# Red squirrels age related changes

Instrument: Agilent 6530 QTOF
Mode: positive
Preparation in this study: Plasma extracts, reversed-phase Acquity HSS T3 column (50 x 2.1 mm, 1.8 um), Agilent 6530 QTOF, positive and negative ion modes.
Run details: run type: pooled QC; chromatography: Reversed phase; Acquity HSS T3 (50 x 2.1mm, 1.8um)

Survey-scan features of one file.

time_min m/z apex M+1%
0.54 560.875 3.4e3 -
0.54 628.862 3.4e3 -
0.54 259.066 2.5e3 -
0.54 749.863 2.4e3 -
0.55 327.053 7.7e3 -
0.55 668.870 6.2e3 -
0.55 531.015 3.3e3 -
0.55 463.029 2.5e3 -
0.56 446.890 1.3e4 -
0.56 174.938 7.5e3 -
0.56 514.877 6.7e3 -
0.56 582.864 5.8e3 -
0.56 106.951 5.5e3 -
0.56 786.830 5.0e3 -
0.56 310.913 4.3e3 -
0.56 432.919 2.8e3 -
0.56 364.932 2.4e3 -
0.58 410.856 1.5e4 -
0.58 191.077 1.1e4 -
0.58 234.895 6.6e3 -
0.58 470.811 5.9e3 -
0.58 148.935 5.8e3 -
0.58 344.867 5.7e3 -
0.58 538.799 5.5e3 -
0.59 400.828 9.2e3 -
0.59 402.824 9.0e3 -
0.59 274.882 6.9e3 -
0.59 334.838 5.3e3 -
0.59 200.041 5.2e3 -
0.59 460.782 5.1e3 -
0.59 276.878 3.9e3 -
0.59 404.824 2.7e3 -
0.59 264.852 9.6e3 -
0.59 392.795 8.2e3 -
0.59 390.799 5.8e3 -
0.59 450.754 5.6e3 -
0.59 222.868 4.6e3 -
0.59 210.889 3.6e3 -
0.59 578.697 3.3e3 -
0.59 452.750 3.2e3 -
